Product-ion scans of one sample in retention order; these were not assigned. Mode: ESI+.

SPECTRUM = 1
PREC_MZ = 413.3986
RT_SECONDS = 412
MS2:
	[95.0858]=199
	[105.0718]=155
	[130.0477]=179
	[133.1058]=116
	[175.1028]=150
	[177.0883]=276
	[177.1270]=306
	[194.9789]=121
	[201.1617]=145
	[221.2221]=160
	[229.1886]=184
	[229.2248]=126
	[241.1885]=145
	[242.9858]=189
	[255.2101]=199
	[273.2137]=165
	[279.2411]=145
	[351.0986]=145
	[371.9442]=121
	[395.3681]=999
	[396.3672]=432
	[411.3627]=131

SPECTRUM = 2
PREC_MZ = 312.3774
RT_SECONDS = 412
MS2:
	[91.0553]=383
	[105.0324]=316
	[107.0840]=350
	[135.0432]=316
	[149.0208]=466
	[149.0581]=999
	[238.1108]=449
	[247.2314]=333
	[251.1481]=333
	[295.2619]=350
	[296.2673]=366
	[310.2141]=350
	[310.3121]=366

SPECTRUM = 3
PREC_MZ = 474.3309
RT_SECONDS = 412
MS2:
	[117.0859]=80
	[144.0714]=84
	[177.1117]=84
	[189.0942]=84
	[232.1266]=84
	[256.2019]=80
	[265.1898]=87
	[348.1506]=80
	[373.2190]=134
	[377.3235]=999
	[378.3271]=425
	[379.3348]=80
	[394.3499]=189
	[414.3749]=87
	[427.1628]=84
	[436.3627]=80
	[455.3027]=98
	[455.3451]=80
	[458.1494]=80
	[464.3133]=80
	[471.3277]=142
	[472.4745]=131

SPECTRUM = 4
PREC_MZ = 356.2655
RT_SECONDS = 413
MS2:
	[105.0345]=889
	[113.1337]=518
	[127.1483]=851
	[147.0802]=777
	[152.0197]=999
	[163.0755]=740
	[197.2257]=703
	[222.1227]=740
	[234.1149]=703
	[259.2595]=851
	[267.2626]=703
	[276.2925]=629
	[340.2866]=999
	[341.3657]=740
	[353.3410]=703
	[354.4032]=740

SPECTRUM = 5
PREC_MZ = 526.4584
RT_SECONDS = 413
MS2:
	[133.0861]=212
	[145.1225]=42
	[177.1114]=419
	[183.2127]=42
	[199.1367]=50
	[221.1372]=103
	[227.2395]=48
	[239.1456]=62
	[255.2291]=45
	[272.2707]=47
	[283.1766]=46
	[284.1746]=40
	[309.1936]=47
	[315.2921]=113
	[316.2930]=42
	[327.2011]=798
	[328.2030]=163
	[509.2111]=54
	[509.4060]=999
	[510.4054]=335
	[511.4103]=108
	[523.3217]=41

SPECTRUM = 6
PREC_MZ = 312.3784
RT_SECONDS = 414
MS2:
	[97.1004]=427
	[111.1160]=562
	[112.1178]=146
	[125.1321]=685
	[149.0224]=281
	[149.0573]=640
	[150.0270]=449
	[151.1434]=225
	[153.1639]=180
	[161.0911]=236
	[175.1503]=225
	[193.0986]=247
	[227.2353]=999
	[228.2404]=337
	[250.1127]=213
	[271.2592]=225
	[293.2568]=225
	[296.2948]=213
	[310.2539]=213
	[310.3450]=157

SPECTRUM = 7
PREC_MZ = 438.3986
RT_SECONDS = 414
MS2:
	[109.0620]=38
	[127.1484]=34
	[133.0858]=295
	[139.1552]=38
	[160.1186]=34
	[171.1268]=34
	[177.1121]=149
	[179.1406]=41
	[183.2094]=61
	[195.1176]=57
	[197.0946]=36
	[213.1685]=39
	[215.0303]=41
	[221.1385]=65
	[239.1486]=999
	[240.1511]=82
	[252.1796]=38
	[350.1457]=36
	[415.1920]=36
	[421.3515]=727
	[422.3553]=237
	[423.3513]=46

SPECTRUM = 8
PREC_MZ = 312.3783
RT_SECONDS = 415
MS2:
	[105.0347]=571
	[121.0286]=542
	[125.1299]=685
	[149.0220]=571
	[149.0605]=999
	[227.2455]=600
	[229.2192]=600
	[259.2415]=571
	[290.1973]=571
	[291.1973]=657

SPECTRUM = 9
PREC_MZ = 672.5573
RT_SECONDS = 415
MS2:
	[111.0475]=403
	[120.0779]=343
	[173.1547]=746
	[174.1545]=507
	[188.0813]=343
	[210.1172]=418
	[213.1250]=373
	[231.1992]=999
	[255.2292]=507
	[257.2022]=373
	[266.1783]=403
	[283.2661]=507
	[283.8248]=388
	[309.2730]=626
	[310.2855]=388
	[331.1841]=492
	[331.6829]=388
	[425.2585]=358
	[655.4879]=657
	[657.7758]=418
	[669.5114]=373
	[670.4351]=403

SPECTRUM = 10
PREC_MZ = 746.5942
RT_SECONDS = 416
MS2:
	[121.0384]=231
	[129.9738]=213
	[133.0836]=491
	[161.1290]=213
	[241.1022]=213
	[271.2608]=463
	[283.2636]=999
	[284.2704]=213
	[309.2746]=296
	[325.2619]=222
	[422.3485]=222
	[498.2345]=241
	[584.3593]=231
	[629.7256]=231
	[675.4075]=268
	[729.5358]=879
	[730.5408]=250
	[743.3949]=231
	[743.4631]=241
	[743.9653]=250
	[744.2638]=222
	[744.4193]=250

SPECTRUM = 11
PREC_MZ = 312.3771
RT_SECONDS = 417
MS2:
	[91.0544]=794
	[105.0345]=999
	[149.0235]=617
	[149.0578]=705
	[185.0913]=617
	[189.1188]=558
	[195.1762]=529
	[199.1093]=705
	[234.0268]=647
	[275.2324]=588
	[279.2047]=617
	[297.2469]=676

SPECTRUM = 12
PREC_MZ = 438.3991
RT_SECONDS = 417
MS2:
	[128.1479]=69
	[129.0724]=58
	[133.0875]=212
	[151.0935]=61
	[167.0320]=66
	[177.1151]=182
	[178.1202]=63
	[201.9953]=69
	[213.2237]=74
	[239.1497]=999
	[240.1540]=206
	[241.1444]=61
	[245.1508]=61
	[303.0819]=61
	[357.3100]=63
	[359.2782]=61
	[385.1265]=63
	[398.3477]=61
	[403.3238]=83
	[421.3513]=622
	[422.3550]=223
	[423.3646]=94

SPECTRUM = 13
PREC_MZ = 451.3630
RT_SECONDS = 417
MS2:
	[125.0609]=87
	[133.0871]=190
	[143.0708]=95
	[175.1108]=90
	[209.1643]=76
	[315.2715]=132
	[355.2572]=119
	[355.2972]=155
	[370.3068]=127
	[373.3130]=161
	[375.2878]=100
	[387.3246]=100
	[397.3070]=350
	[398.3110]=100
	[413.3425]=100
	[415.3169]=999
	[416.3222]=298
	[417.3272]=79
	[419.3168]=111
	[433.3293]=588
	[434.3341]=253
	[451.3582]=105

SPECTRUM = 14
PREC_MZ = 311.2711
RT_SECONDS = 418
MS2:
	[105.0325]=677
	[118.0841]=613
	[121.1062]=806
	[135.0445]=773
	[149.0218]=773
	[149.1323]=580
	[151.0775]=870
	[163.1492]=806
	[171.1060]=709
	[181.0964]=870
	[197.1030]=773
	[276.2724]=613
	[290.1295]=613
	[293.2484]=999
	[303.1803]=613

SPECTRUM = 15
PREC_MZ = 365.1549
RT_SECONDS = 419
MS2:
	[116.9848]=271
	[118.9715]=308
	[147.0698]=234
	[149.1045]=259
	[153.0707]=271
	[165.0721]=247
	[233.2215]=234
	[251.0440]=999
	[252.0461]=555
	[253.0517]=259
	[285.1281]=197
	[321.1499]=259
	[328.2700]=234
	[331.1399]=271
	[339.1596]=173
	[362.3676]=210
	[363.2687]=234
	[363.2990]=234

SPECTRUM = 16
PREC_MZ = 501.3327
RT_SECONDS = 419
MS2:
	[105.0351]=105
	[105.0630]=76
	[115.0724]=85
	[133.0839]=200
	[151.1075]=76
	[163.1009]=82
	[177.0920]=408
	[178.0920]=82
	[239.1487]=118
	[255.9634]=76
	[271.2604]=118
	[289.1686]=85
	[308.7220]=79
	[328.2123]=76
	[335.2626]=82
	[377.1865]=115
	[396.2434]=76
	[421.3523]=999
	[422.3510]=361
	[435.3045]=76
	[463.3476]=82
	[501.3368]=302

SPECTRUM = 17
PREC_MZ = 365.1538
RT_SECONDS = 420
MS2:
	[103.0410]=648
	[107.0819]=567
	[113.0023]=594
	[119.0756]=594
	[139.0731]=513
	[191.1941]=567
	[215.0361]=729
	[243.0926]=513
	[251.0468]=999
	[252.0485]=702
	[253.0452]=675
	[264.9016]=567
	[267.2658]=567
	[303.1960]=864
	[319.1662]=594
	[319.2195]=675
	[320.1758]=675
	[326.0222]=648
	[327.2331]=621
	[334.2184]=567
	[348.2990]=540
	[360.9833]=513

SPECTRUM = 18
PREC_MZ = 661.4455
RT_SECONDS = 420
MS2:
	[101.1187]=396
	[151.0554]=381
	[151.0725]=349
	[204.1455]=476
	[208.1734]=349
	[222.1103]=492
	[223.1145]=460
	[283.2646]=650
	[318.1476]=365
	[318.9354]=381
	[336.1931]=587
	[337.1109]=444
	[365.1325]=381
	[377.1993]=571
	[442.1295]=365
	[443.3326]=999
	[449.7411]=365
	[469.3193]=396
	[476.2755]=840
	[548.3276]=460
	[588.3389]=412
	[658.4981]=666

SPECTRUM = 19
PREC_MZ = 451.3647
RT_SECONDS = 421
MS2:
	[94.0438]=53
	[133.1013]=53
	[147.0794]=97
	[255.2341]=109
	[273.2565]=67
	[315.2614]=51
	[337.2956]=67
	[355.2968]=67
	[373.3087]=156
	[374.3109]=81
	[379.2958]=67
	[380.2976]=59
	[397.3119]=411
	[398.3185]=57
	[414.2606]=55
	[414.3496]=59
	[415.3191]=999
	[416.3239]=237
	[417.3308]=59
	[433.3300]=646
	[434.3320]=241
	[436.3545]=63

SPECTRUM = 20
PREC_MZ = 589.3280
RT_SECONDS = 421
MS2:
	[121.0405]=553
	[141.1148]=749
	[142.9353]=999
	[156.9917]=749
	[177.0445]=410
	[177.0940]=392
	[213.1122]=517
	[213.1714]=410
	[221.1371]=482
	[235.0741]=392
	[253.0327]=410
	[265.1003]=392
	[298.1422]=410
	[309.2798]=446
	[317.0281]=392
	[327.1973]=410
	[335.2115]=392
	[458.8094]=571
	[469.3483]=803
	[470.3521]=714
	[478.8951]=482
	[587.3619]=731

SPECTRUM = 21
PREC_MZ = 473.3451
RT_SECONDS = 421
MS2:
	[105.0385]=92
	[119.0908]=84
	[129.0565]=80
	[177.0895]=122
	[191.1447]=80
	[197.0750]=88
	[203.0902]=84
	[221.0188]=113
	[229.1887]=80
	[247.1064]=84
	[271.0888]=80
	[278.1459]=88
	[283.2187]=80
	[311.2527]=84
	[318.6764]=97
	[339.1836]=88
	[375.3185]=80
	[417.3285]=80
	[433.3369]=55
	[455.3834]=92
	[470.3106]=176
	[471.3295]=999

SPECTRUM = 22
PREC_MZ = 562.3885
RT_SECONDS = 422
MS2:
	[177.1119]=74
	[189.1106]=74
	[209.1729]=67
	[227.1316]=98
	[272.2325]=74
	[299.2899]=64
	[319.1379]=80
	[346.2725]=80
	[399.2370]=126
	[413.2907]=101
	[414.2919]=89
	[415.3013]=67
	[416.3189]=70
	[465.2667]=67
	[465.3785]=999
	[466.3828]=282
	[482.4076]=791
	[483.4054]=294
	[484.4185]=92
	[487.3595]=178
	[512.2754]=74
	[560.4005]=67

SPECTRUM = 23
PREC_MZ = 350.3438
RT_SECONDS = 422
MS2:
	[97.0736]=55
	[103.0552]=55
	[109.1035]=51
	[113.1313]=42
	[133.0864]=215
	[134.0871]=44
	[141.1629]=49
	[151.0964]=999
	[152.0963]=73
	[169.1973]=44
	[176.1726]=53
	[183.2092]=111
	[198.1342]=47
	[200.1571]=55
	[203.0846]=55
	[219.1371]=49
	[223.1358]=47
	[257.2500]=47
	[313.2764]=47
	[333.3008]=621
	[334.3023]=111
	[342.2112]=53

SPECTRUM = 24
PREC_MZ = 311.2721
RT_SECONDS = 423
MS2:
	[135.1204]=777
	[137.0943]=777
	[149.0205]=703
	[189.1379]=777
	[271.2753]=962
	[289.1751]=703
	[290.6917]=999
	[309.1306]=777

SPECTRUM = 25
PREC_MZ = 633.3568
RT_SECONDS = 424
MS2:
	[107.0071]=96
	[125.0008]=103
	[142.9394]=350
	[195.0570]=111
	[203.1808]=139
	[239.0859]=153
	[265.0969]=136
	[289.2180]=114
	[311.2865]=143
	[333.2311]=128
	[371.2274]=121
	[469.3510]=211
	[513.3761]=999
	[514.3796]=296
	[529.3659]=96
	[553.4341]=193
	[612.4158]=103
	[622.9366]=121
	[629.4656]=100
	[630.2441]=103
	[630.4554]=96
	[631.4216]=403

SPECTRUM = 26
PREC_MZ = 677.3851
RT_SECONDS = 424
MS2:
	[121.0317]=208
	[142.9372]=575
	[149.0947]=225
	[158.0921]=208
	[233.0720]=208
	[239.0870]=316
	[277.9932]=225
	[287.1482]=233
	[309.2840]=358
	[333.1469]=250
	[337.1031]=350
	[365.1348]=816
	[513.3737]=541
	[553.3766]=216
	[557.4037]=999
	[558.4039]=433
	[573.4034]=233
	[575.4153]=350
	[575.7541]=225
	[576.4120]=250
	[657.4896]=283
	[675.4675]=541

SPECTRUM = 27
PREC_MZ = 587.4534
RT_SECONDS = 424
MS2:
	[102.0665]=182
	[133.0850]=224
	[175.0955]=168
	[177.1132]=168
	[195.8654]=182
	[285.2733]=168
	[287.1467]=175
	[311.2888]=238
	[333.1860]=203
	[351.3145]=161
	[358.7429]=175
	[365.1827]=182
	[421.2415]=168
	[494.3231]=168
	[509.4034]=999
	[510.4095]=314
	[578.9051]=573
	[579.4191]=412
	[579.9148]=356
	[581.4133]=196
	[584.4238]=203
	[585.3251]=161

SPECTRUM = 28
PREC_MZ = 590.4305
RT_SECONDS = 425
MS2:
	[109.1013]=100
	[191.0731]=92
	[283.1602]=92
	[285.2934]=92
	[337.1106]=96
	[377.2085]=120
	[411.3640]=144
	[440.3336]=88
	[453.2939]=108
	[483.2816]=92
	[494.8095]=148
	[509.4031]=417
	[510.4073]=325
	[557.3336]=92
	[576.0403]=100
	[578.9187]=249
	[579.4104]=156
	[587.4224]=999
	[587.9269]=999
	[587.9929]=96
	[588.3790]=193
	[588.4311]=638

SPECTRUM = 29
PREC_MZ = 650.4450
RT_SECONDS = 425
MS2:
	[120.0821]=66
	[124.0911]=104
	[132.9865]=82
	[143.1255]=66
	[166.0901]=82
	[293.0966]=76
	[307.6816]=85
	[337.1029]=190
	[365.1453]=117
	[389.3397]=73
	[414.2927]=73
	[425.3319]=70
	[523.4000]=70
	[553.4318]=477
	[554.4252]=98
	[570.4567]=999
	[571.4546]=300
	[572.4625]=76
	[575.4152]=202
	[602.9010]=79
	[602.9352]=73
	[648.4314]=111

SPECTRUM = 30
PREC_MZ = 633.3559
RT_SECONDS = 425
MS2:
	[133.0852]=313
	[177.1090]=339
	[203.0959]=217
	[219.1106]=243
	[239.0852]=278
	[241.1021]=217
	[309.0888]=261
	[315.2898]=295
	[329.1549]=217
	[334.2456]=226
	[339.1799]=321
	[371.2337]=373
	[432.2703]=217
	[513.3767]=999
	[514.3801]=261
	[529.3737]=313
	[553.4326]=964
	[554.4348]=217
	[573.8430]=226
	[595.4361]=356
	[630.4602]=391
	[631.4030]=356

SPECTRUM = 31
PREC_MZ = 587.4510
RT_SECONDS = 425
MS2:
	[133.0853]=465
	[144.0738]=328
	[159.0962]=315
	[171.1034]=383
	[177.1053]=438
	[227.1257]=356
	[227.2065]=342
	[269.0403]=342
	[289.1752]=315
	[297.2571]=356
	[309.6798]=342
	[385.3098]=369
	[415.3174]=479
	[481.3147]=328
	[509.4048]=999
	[515.3533]=342
	[579.4014]=328
	[584.4940]=397
	[585.3758]=465
	[585.4144]=547
	[585.4524]=725
	[585.4832]=479

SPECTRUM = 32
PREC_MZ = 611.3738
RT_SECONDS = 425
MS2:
	[123.1340]=90
	[133.0875]=144
	[169.1016]=79
	[197.0331]=94
	[212.1595]=90
	[217.1081]=79
	[243.8419]=76
	[260.1086]=76
	[263.8414]=79
	[269.2425]=79
	[310.2853]=83
	[315.2853]=83
	[332.1753]=76
	[357.2647]=90
	[401.2137]=170
	[484.4146]=79
	[526.4373]=83
	[531.3859]=999
	[532.3906]=501
	[571.7161]=83
	[597.4492]=79
	[609.4348]=83

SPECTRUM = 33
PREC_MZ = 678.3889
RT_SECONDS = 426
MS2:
	[142.9381]=103
	[195.0624]=98
	[221.0779]=74
	[239.0865]=206
	[250.2227]=83
	[265.0945]=83
	[273.0029]=79
	[277.2149]=98
	[287.1490]=76
	[309.1284]=101
	[311.2919]=130
	[337.1048]=128
	[365.1375]=248
	[377.2637]=123
	[513.3856]=110
	[557.4014]=999
	[558.4048]=270
	[559.4056]=81
	[573.3974]=81
	[598.3914]=76
	[598.4536]=98
	[666.9036]=101

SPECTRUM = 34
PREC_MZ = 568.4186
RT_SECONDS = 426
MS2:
	[133.0836]=274
	[155.0943]=91
	[157.1013]=91
	[168.1051]=91
	[177.1129]=149
	[197.9803]=91
	[215.1294]=130
	[298.1662]=91
	[369.3874]=103
	[384.2451]=107
	[393.8091]=111
	[427.0396]=95
	[473.3079]=99
	[487.3509]=118
	[539.4954]=252
	[556.8930]=457
	[558.7697]=95
	[559.3828]=294
	[565.4100]=999
	[565.9135]=743
	[566.4146]=541
	[566.9028]=252

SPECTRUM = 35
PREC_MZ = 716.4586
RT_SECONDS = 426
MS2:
	[111.0412]=26
	[120.0909]=29
	[133.0875]=24
	[153.0903]=23
	[166.9882]=26
	[173.1510]=26
	[205.1438]=23
	[239.0799]=26
	[283.1986]=25
	[311.2902]=39
	[329.7484]=28
	[365.1400]=38
	[369.9951]=24
	[526.8354]=25
	[583.7776]=25
	[601.4311]=81
	[619.4392]=999
	[620.4418]=365
	[621.4496]=85
	[635.0349]=24
	[636.4097]=27
	[691.4203]=25

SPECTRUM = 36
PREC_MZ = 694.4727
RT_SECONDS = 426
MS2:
	[95.0839]=95
	[162.1324]=92
	[168.1128]=77
	[205.1467]=80
	[271.2656]=89
	[311.2943]=227
	[344.2258]=80
	[455.7907]=83
	[474.0345]=74
	[511.4117]=89
	[597.4528]=237
	[598.4749]=86
	[614.4836]=999
	[615.4837]=178
	[616.4909]=114
	[617.4907]=117
	[619.4498]=178
	[688.4332]=74
	[690.4622]=74
	[691.2948]=77
	[691.5092]=101
	[692.5270]=77

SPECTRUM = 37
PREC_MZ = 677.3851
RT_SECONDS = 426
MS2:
	[133.0853]=155
	[142.9363]=120
	[221.0721]=171
	[221.1431]=229
	[239.0891]=152
	[243.1200]=148
	[255.1447]=117
	[265.0976]=136
	[287.1495]=124
	[309.2722]=148
	[327.1674]=152
	[330.9264]=124
	[337.1055]=167
	[338.1086]=179
	[365.1321]=264
	[366.1371]=124
	[443.3763]=124
	[513.3737]=124
	[557.3998]=999
	[558.4026]=385
	[597.4642]=237
	[675.4590]=132

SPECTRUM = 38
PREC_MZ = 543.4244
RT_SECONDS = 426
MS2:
	[102.0667]=183
	[133.0858]=238
	[177.1120]=112
	[191.1145]=116
	[227.1226]=109
	[243.1532]=95
	[287.1548]=116
	[289.1609]=105
	[305.1517]=92
	[439.2598]=122
	[445.7867]=105
	[491.3728]=102
	[494.8484]=109
	[499.1001]=105
	[525.3787]=105
	[534.8828]=999
	[535.3859]=445
	[535.8918]=211
	[536.3887]=133
	[537.3584]=187
	[537.8704]=139
	[541.4216]=197

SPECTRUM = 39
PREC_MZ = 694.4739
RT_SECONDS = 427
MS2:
	[111.0831]=80
	[125.0009]=76
	[149.1021]=83
	[155.0993]=86
	[168.0948]=83
	[176.0697]=80
	[287.2076]=86
	[295.7064]=86
	[298.2349]=80
	[303.1407]=93
	[337.1071]=128
	[358.7131]=86
	[367.1823]=142
	[570.9702]=86
	[597.4566]=256
	[598.4657]=104
	[614.4825]=999
	[615.4849]=315
	[616.4947]=86
	[619.4385]=259
	[646.4539]=80
	[691.3761]=86

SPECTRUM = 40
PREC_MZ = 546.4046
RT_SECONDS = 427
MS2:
	[131.0677]=153
	[133.0852]=236
	[177.1133]=130
	[221.1400]=153
	[265.1686]=99
	[270.7060]=99
	[298.1731]=111
	[330.7384]=99
	[333.1930]=126
	[393.7935]=99
	[525.3780]=99
	[526.3876]=126
	[534.8833]=225
	[535.3815]=633
	[535.8900]=137
	[537.3633]=210
	[537.8516]=175
	[543.3962]=999
	[543.9015]=987
	[544.3589]=206
	[544.3978]=618
	[544.9005]=301

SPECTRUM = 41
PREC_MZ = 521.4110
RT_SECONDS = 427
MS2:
	[133.0861]=173
	[134.0886]=47
	[177.0914]=55
	[254.1471]=55
	[265.1553]=77
	[329.3021]=59
	[349.7679]=69
	[415.2631]=129
	[417.2420]=55
	[462.8554]=64
	[470.3539]=156
	[472.8253]=196
	[473.3281]=64
	[479.3475]=48
	[481.1601]=63
	[512.8715]=999
	[513.3719]=617
	[513.8761]=104
	[515.3489]=429
	[515.8522]=120
	[516.3675]=59
	[519.3212]=87

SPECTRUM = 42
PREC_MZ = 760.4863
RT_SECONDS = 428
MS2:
	[95.0510]=30
	[106.0414]=31
	[135.1181]=31
	[171.1424]=31
	[175.1371]=32
	[193.1289]=31
	[227.1316]=31
	[232.1327]=36
	[260.0638]=28
	[328.0573]=28
	[427.2094]=34
	[645.4510]=40
	[658.5137]=30
	[659.5143]=40
	[661.4570]=40
	[663.4644]=999
	[664.4676]=228
	[665.4747]=77
	[685.5172]=36
	[743.4167]=31
	[752.5034]=29
	[758.4933]=31

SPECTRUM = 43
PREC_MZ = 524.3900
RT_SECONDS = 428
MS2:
	[133.0855]=188
	[177.0906]=198
	[177.1115]=157
	[329.2936]=182
	[373.7063]=152
	[377.2101]=157
	[463.2575]=152
	[475.3091]=335
	[477.0434]=142
	[484.8391]=193
	[512.8711]=710
	[513.3716]=801
	[513.8836]=253
	[515.3507]=684
	[515.8509]=198
	[516.3510]=142
	[521.2177]=690
	[521.3050]=177
	[521.3839]=953
	[521.8897]=999
	[522.2194]=568
	[522.3871]=664

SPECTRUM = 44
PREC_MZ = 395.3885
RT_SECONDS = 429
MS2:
	[105.0677]=691
	[107.0868]=271
	[119.0859]=255
	[128.0628]=319
	[131.0850]=436
	[133.1002]=978
	[143.0854]=223
	[144.0898]=329
	[145.1009]=855
	[147.1181]=500
	[157.1041]=250
	[159.1166]=999
	[161.1320]=361
	[173.1337]=393
	[187.1489]=260
	[213.1655]=414
	[241.1958]=436
	[255.2091]=356
	[261.2584]=282
	[289.2906]=276
	[301.2871]=308
	[315.3052]=292

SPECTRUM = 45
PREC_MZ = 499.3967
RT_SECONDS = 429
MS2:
	[102.0654]=96
	[133.0838]=137
	[144.1048]=63
	[177.0909]=259
	[177.1135]=69
	[221.1342]=75
	[243.1532]=61
	[379.1955]=51
	[383.7426]=51
	[384.2438]=61
	[393.2527]=53
	[395.2233]=108
	[439.2036]=61
	[448.3258]=53
	[450.8096]=151
	[451.3157]=84
	[457.3372]=67
	[490.8587]=999
	[491.3577]=726
	[491.8634]=218
	[493.3357]=471
	[493.8422]=102

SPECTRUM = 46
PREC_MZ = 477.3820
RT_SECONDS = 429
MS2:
	[133.0879]=160
	[177.1153]=58
	[181.0135]=45
	[197.2258]=53
	[210.1142]=112
	[221.1312]=58
	[285.2822]=62
	[318.2010]=75
	[333.1980]=55
	[362.2195]=85
	[371.2418]=85
	[373.2081]=118
	[373.7133]=67
	[431.2819]=67
	[442.3172]=57
	[460.8320]=73
	[468.8431]=999
	[469.3471]=328
	[469.8491]=193
	[470.3535]=82
	[471.3239]=348
	[471.8225]=165

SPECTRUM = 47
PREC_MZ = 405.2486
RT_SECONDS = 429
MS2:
	[109.0973]=58
	[113.1292]=58
	[121.0265]=58
	[127.0363]=78
	[145.0477]=119
	[147.9633]=64
	[149.0220]=98
	[167.0859]=75
	[271.2754]=145
	[303.2770]=61
	[325.2703]=999
	[326.2736]=110
	[327.2798]=148
	[328.1618]=58
	[372.3164]=55
	[391.3040]=64
	[402.2777]=70
	[403.2433]=67
	[403.2952]=58
	[403.3272]=61

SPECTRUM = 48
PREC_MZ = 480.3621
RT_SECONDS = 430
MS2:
	[102.0667]=164
	[124.0823]=145
	[133.0856]=289
	[141.1605]=125
	[177.1109]=286
	[285.2792]=201
	[362.2250]=276
	[362.7214]=141
	[370.7383]=214
	[373.2128]=128
	[373.7050]=132
	[468.8461]=858
	[469.3468]=944
	[469.8455]=306
	[470.3506]=184
	[470.8495]=158
	[471.3230]=999
	[471.8241]=595
	[472.8289]=286
	[477.3566]=924
	[477.8613]=424
	[478.3675]=214

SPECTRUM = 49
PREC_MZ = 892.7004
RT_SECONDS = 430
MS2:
	[117.0895]=348
	[133.0865]=369
	[203.1270]=369
	[221.1383]=271
	[246.0542]=304
	[249.0603]=282
	[253.0990]=250
	[285.2747]=271
	[309.1988]=261
	[311.2994]=261
	[436.3627]=261
	[457.3205]=478
	[459.2806]=369
	[525.2849]=326
	[723.4337]=261
	[795.5400]=434
	[875.6273]=999
	[876.6337]=532
	[877.6264]=304
	[884.0910]=500
	[889.5676]=282
	[890.6318]=293

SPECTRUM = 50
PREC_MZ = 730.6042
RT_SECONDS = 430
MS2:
	[123.0788]=186
	[173.1545]=999
	[181.0027]=163
	[231.1975]=310
	[250.1220]=209
	[279.8494]=170
	[297.1714]=170
	[303.2860]=194
	[312.3022]=170
	[365.1347]=170
	[377.1776]=449
	[397.2411]=240
	[415.2386]=271
	[427.2079]=209
	[507.3687]=194
	[508.4081]=225
	[512.6623]=170
	[615.7493]=201
	[622.0952]=225
	[677.4614]=186
	[705.9400]=170
	[720.3920]=170

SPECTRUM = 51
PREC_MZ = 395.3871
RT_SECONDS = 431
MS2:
	[105.0681]=308
	[107.0854]=283
	[109.1013]=358
	[117.0708]=475
	[119.0851]=408
	[121.1017]=333
	[131.0862]=550
	[133.1018]=999
	[135.1146]=400
	[137.1278]=283
	[145.1022]=758
	[147.1161]=699
	[157.1032]=333
	[159.1170]=633
	[173.1330]=466
	[187.1450]=291
	[199.1454]=316
	[247.2456]=266
	[251.0487]=358
	[255.2103]=291
	[275.2741]=425
	[289.2894]=350

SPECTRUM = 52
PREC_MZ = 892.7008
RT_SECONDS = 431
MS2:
	[117.0686]=150
	[125.0608]=183
	[133.0859]=379
	[135.0441]=144
	[135.1158]=157
	[139.0754]=150
	[177.1060]=313
	[227.2013]=170
	[285.2747]=157
	[337.2054]=150
	[341.1305]=170
	[373.3246]=176
	[397.2384]=176
	[427.2103]=183
	[457.3258]=999
	[458.3339]=346
	[744.5560]=189
	[777.5226]=150
	[875.6227]=405
	[876.6284]=346
	[877.6444]=176
	[890.5876]=150

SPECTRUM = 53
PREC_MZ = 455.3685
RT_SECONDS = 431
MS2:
	[133.0836]=124
	[177.1109]=225
	[232.1447]=61
	[241.2533]=60
	[247.2357]=71
	[329.3018]=68
	[340.2102]=100
	[348.7226]=112
	[351.1949]=109
	[382.3159]=51
	[417.3334]=138
	[418.3389]=153
	[436.3495]=87
	[437.2352]=60
	[438.3188]=143
	[446.8332]=999
	[447.3324]=795
	[447.8308]=112
	[448.3412]=63
	[449.3100]=555
	[449.8120]=317
	[450.3174]=60

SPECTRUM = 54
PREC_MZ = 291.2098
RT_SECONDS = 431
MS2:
	[103.0535]=105
	[104.0578]=59
	[109.0660]=48
	[118.0389]=75
	[119.0494]=42
	[123.0788]=40
	[129.0474]=44
	[133.0644]=203
	[134.0688]=34
	[137.0919]=42
	[151.1140]=48
	[161.0601]=999
	[162.0647]=128
	[171.1189]=50
	[177.0497]=40
	[178.0624]=107
	[179.0702]=471
	[180.0729]=115
	[201.1032]=44

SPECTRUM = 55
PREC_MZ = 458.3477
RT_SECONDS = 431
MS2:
	[133.0851]=362
	[177.1141]=288
	[276.1588]=125
	[333.1886]=172
	[340.7157]=200
	[348.7220]=214
	[351.1978]=460
	[351.2363]=130
	[351.7083]=121
	[424.8360]=130
	[442.2339]=121
	[446.8298]=595
	[447.3317]=451
	[447.8345]=204
	[448.3264]=200
	[449.3073]=808
	[449.3658]=181
	[449.8091]=999
	[450.3167]=353
	[455.3433]=358
	[455.8437]=209
	[456.3267]=153

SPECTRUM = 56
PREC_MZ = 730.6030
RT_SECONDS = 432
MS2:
	[95.0897]=190
	[159.1389]=214
	[173.1525]=967
	[215.1236]=190
	[227.1386]=190
	[231.1942]=999
	[285.2600]=190
	[289.2353]=277
	[290.2560]=190
	[296.2990]=476
	[297.3017]=222
	[303.1580]=206
	[311.2937]=285
	[337.1070]=246
	[353.7598]=230
	[507.3663]=214
	[677.4641]=285
	[710.5427]=341
	[711.5719]=222
	[713.5450]=396
	[714.5518]=214
	[727.9788]=238

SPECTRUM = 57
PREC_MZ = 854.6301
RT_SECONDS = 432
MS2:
	[115.0732]=164
	[155.0720]=187
	[170.1036]=180
	[203.1469]=203
	[310.3379]=164
	[377.1734]=203
	[468.3164]=172
	[502.2719]=180
	[512.0773]=187
	[577.3024]=187
	[740.1091]=203
	[754.4735]=172
	[834.6113]=195
	[842.6044]=219
	[843.0300]=195
	[850.6375]=999
	[851.5134]=250
	[851.5554]=258
	[851.6468]=585
	[852.5430]=172
	[852.6522]=375
	[853.0752]=187

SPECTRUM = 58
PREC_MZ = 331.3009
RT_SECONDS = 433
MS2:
	[95.0842]=249
	[105.0324]=294
	[109.1019]=315
	[111.1159]=104
	[125.1332]=83
	[135.1181]=116
	[136.0673]=100
	[137.1329]=87
	[149.0595]=759
	[149.1360]=83
	[151.1502]=178
	[185.1210]=83
	[216.2010]=83
	[221.2262]=95
	[222.2294]=137
	[239.2374]=580
	[240.2397]=104
	[275.2620]=137
	[313.2729]=999
	[314.2815]=253
	[315.2747]=211
	[316.2816]=87

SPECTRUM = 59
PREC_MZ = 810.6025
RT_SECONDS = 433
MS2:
	[133.0844]=545
	[161.0936]=363
	[161.1113]=348
	[177.0944]=348
	[191.2079]=363
	[192.1162]=363
	[201.1131]=545
	[287.1166]=333
	[296.2913]=454
	[297.2092]=378
	[383.2053]=500
	[443.2925]=348
	[474.8227]=424
	[477.3387]=439
	[481.2823]=560
	[483.3499]=424
	[799.5015]=378
	[800.0474]=500
	[806.6084]=999
	[807.4311]=363
	[807.6257]=787
	[808.6116]=378

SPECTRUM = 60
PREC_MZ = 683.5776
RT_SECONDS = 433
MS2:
	[102.0697]=76
	[173.0987]=82
	[268.3005]=82
	[270.8532]=112
	[296.2914]=155
	[297.2876]=79
	[297.3188]=79
	[307.8527]=82
	[315.1971]=115
	[328.7491]=82
	[353.2671]=999
	[354.2686]=378
	[373.2337]=92
	[382.2057]=82
	[413.2496]=95
	[434.3094]=82
	[551.3036]=82
	[666.5108]=266
	[667.5165]=95
	[671.1564]=82
	[681.3858]=95
	[681.4573]=155

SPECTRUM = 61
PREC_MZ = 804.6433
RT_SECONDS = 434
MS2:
	[95.0548]=257
	[133.0861]=587
	[135.1158]=247
	[168.1438]=237
	[177.1116]=371
	[178.1175]=278
	[184.0743]=402
	[221.1402]=268
	[227.2023]=371
	[273.1597]=288
	[337.9033]=278
	[354.2349]=237
	[365.1337]=350
	[393.2965]=237
	[411.3200]=227
	[479.3825]=237
	[640.4827]=257
	[672.2952]=257
	[787.5773]=999
	[788.5815]=587
	[801.4753]=412
	[802.1745]=309

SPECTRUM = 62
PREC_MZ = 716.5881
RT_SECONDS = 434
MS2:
	[112.0407]=65
	[133.0865]=174
	[177.1124]=99
	[194.1913]=70
	[221.1395]=104
	[247.1501]=68
	[265.1749]=70
	[284.1932]=68
	[285.2772]=205
	[303.3207]=65
	[309.1842]=96
	[329.3068]=118
	[337.1070]=70
	[354.2221]=96
	[468.2648]=76
	[503.3043]=96
	[679.4435]=79
	[699.4039]=68
	[699.5251]=999
	[700.5305]=332
	[701.5300]=99
	[713.7289]=76

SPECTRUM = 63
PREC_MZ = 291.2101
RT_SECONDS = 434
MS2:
	[89.0377]=29
	[90.0449]=31
	[103.0541]=34
	[105.0666]=40
	[118.0192]=31
	[118.0416]=84
	[119.0444]=34
	[131.0700]=34
	[133.0651]=180
	[134.0680]=46
	[137.0571]=46
	[161.0600]=999
	[162.0616]=210
	[178.0670]=37
	[179.0697]=592
	[180.0750]=101

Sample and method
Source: Homo sapiens
Acquired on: maXis
Preparation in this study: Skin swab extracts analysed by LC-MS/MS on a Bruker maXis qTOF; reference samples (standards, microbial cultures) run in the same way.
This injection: material: skin swab
Study: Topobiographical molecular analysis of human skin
